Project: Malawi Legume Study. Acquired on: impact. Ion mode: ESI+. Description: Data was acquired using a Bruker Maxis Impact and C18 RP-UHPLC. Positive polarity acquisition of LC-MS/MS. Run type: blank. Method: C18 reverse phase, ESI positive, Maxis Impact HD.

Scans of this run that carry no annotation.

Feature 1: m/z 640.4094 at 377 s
76.0220 (4), 81.0319 (4), 87.0435 (39), 145.0893 (6), 151.1511 (4), 158.9702 (5), 162.9082 (3), 200.1228 (13), 233.1761 (7), 255.1515 (4), 259.1714 (3), 267.1784 (5), 328.1616 (3), 329.1587 (4), 337.1042 (8), 437.1975 (4), 625.4577 (4), 637.9312 (15), 638.4347 (13), 638.7084 (5), 638.8850 (3), 640.4114 (100)

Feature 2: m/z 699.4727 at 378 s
85.1003 (4), 117.0901 (10), 157.1078 (4), 175.1340 (5), 184.0792 (5), 186.1262 (11), 187.1871 (4), 215.1441 (6), 244.1642 (6), 309.1211 (3), 349.2766 (5), 476.3297 (4), 593.4068 (4), 619.4036 (4), 648.9670 (4), 658.4742 (4), 679.4759 (4), 688.5248 (5), 696.5043 (5), 697.0197 (11), 697.5031 (20), 699.4750 (100)

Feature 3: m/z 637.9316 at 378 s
81.0339 (9), 87.0443 (99), 117.0890 (8), 120.9904 (6), 145.0830 (7), 200.1240 (12), 203.1244 (19), 229.1427 (21), 258.1651 (11), 261.1709 (19), 287.1836 (17), 337.1151 (8), 345.2276 (8), 366.1378 (7), 458.1481 (7), 461.3294 (8), 496.4298 (7), 533.3309 (7), 635.3876 (7), 635.4562 (31), 635.9479 (8), 637.9308 (100)

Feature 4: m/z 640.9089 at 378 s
81.0257 (4), 87.0447 (34), 117.0879 (4), 147.0170 (4), 203.1299 (9), 215.1283 (4), 229.1354 (10), 287.6907 (4), 296.1819 (5), 305.8258 (4), 331.2645 (4), 341.1944 (4), 343.2095 (6), 365.1863 (4), 510.2899 (4), 553.3684 (5), 617.4084 (6), 617.9400 (4), 637.9321 (40), 638.4306 (25), 638.9311 (17), 640.9136 (100)

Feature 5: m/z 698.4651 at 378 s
87.0440 (17), 101.0689 (11), 117.0928 (26), 175.1293 (11), 184.0728 (14), 184.8865 (10), 185.1195 (10), 186.1238 (34), 193.9935 (12), 203.0175 (16), 215.0498 (15), 215.1492 (17), 235.9646 (13), 318.0224 (10), 328.7427 (12), 337.1192 (12), 360.7497 (10), 429.2844 (12), 486.7915 (10), 504.3019 (11), 695.9855 (11), 698.4712 (100)

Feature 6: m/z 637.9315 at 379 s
81.0357 (7), 87.0435 (100), 88.0460 (9), 101.0963 (13), 145.0898 (11), 175.1324 (6), 200.1204 (11), 203.1251 (15), 229.1418 (15), 233.1744 (10), 259.1757 (6), 316.2125 (5), 360.2121 (8), 371.7991 (5), 469.4163 (6), 475.3107 (6), 495.4512 (6), 515.3180 (7), 632.2752 (7), 635.1578 (9), 635.4464 (7), 637.9313 (73)

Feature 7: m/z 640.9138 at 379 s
81.0314 (9), 87.0447 (27), 99.0392 (4), 177.0666 (4), 200.1191 (11), 229.1385 (7), 258.1674 (10), 316.2161 (4), 320.2212 (4), 321.9148 (5), 342.1985 (4), 539.3728 (4), 559.8829 (5), 590.3719 (4), 615.4296 (5), 617.4099 (8), 617.8984 (5), 637.9331 (22), 637.9874 (4), 638.4337 (19), 638.9361 (11), 640.9106 (100)

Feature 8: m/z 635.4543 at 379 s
81.0333 (18), 87.0434 (100), 88.0512 (12), 138.0374 (11), 145.0853 (15), 200.1201 (14), 203.1279 (28), 229.1377 (31), 230.1559 (12), 258.1621 (24), 263.9560 (17), 287.1812 (12), 295.1821 (10), 307.1843 (10), 320.7386 (10), 337.1021 (15), 483.2973 (11), 632.4008 (13), 633.1489 (29), 633.3762 (12), 633.8874 (12), 635.4472 (11)

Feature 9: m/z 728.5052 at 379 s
80.9479 (5), 87.0433 (13), 119.0537 (6), 164.0916 (6), 168.2150 (6), 175.1300 (5), 215.1480 (6), 261.1681 (5), 278.2285 (7), 306.8679 (5), 348.0008 (6), 383.2477 (5), 549.9526 (5), 599.0325 (5), 646.0676 (5), 672.5504 (7), 717.5116 (13), 725.5482 (10), 726.0338 (27), 726.5250 (17), 726.9915 (5), 728.4972 (100)

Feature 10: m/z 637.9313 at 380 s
81.0286 (16), 87.0440 (100), 88.0462 (22), 116.0798 (13), 145.0892 (15), 229.1427 (21), 261.1685 (13), 316.7024 (24), 337.1098 (15), 375.9389 (13), 377.2683 (15), 413.2881 (17), 482.2601 (14), 494.8807 (15), 521.9224 (14), 618.9357 (16), 635.1407 (35), 635.1799 (37), 635.4646 (22), 635.9464 (21), 636.1384 (21), 637.9395 (84)

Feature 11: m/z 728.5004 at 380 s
101.0987 (3), 117.0964 (8), 118.0926 (3), 137.0117 (3), 158.9652 (3), 189.1125 (3), 193.1504 (3), 271.2132 (3), 273.1868 (3), 313.1953 (4), 411.1806 (3), 544.8387 (3), 637.9583 (3), 670.0496 (3), 708.2789 (4), 717.5146 (6), 718.0164 (4), 718.5215 (3), 725.1897 (3), 726.0231 (15), 726.5259 (15), 728.4999 (100)

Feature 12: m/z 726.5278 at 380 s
87.0440 (38), 114.1355 (23), 117.0897 (69), 186.1229 (46), 215.1399 (32), 233.1752 (29), 244.1638 (76), 253.1147 (38), 262.8658 (25), 273.1886 (39), 399.1856 (28), 417.3212 (23), 505.2964 (27), 542.4916 (61), 551.3961 (24), 655.7079 (24), 670.6168 (45), 718.0289 (27), 723.4860 (49), 724.1940 (24), 724.5029 (24), 726.5221 (100)
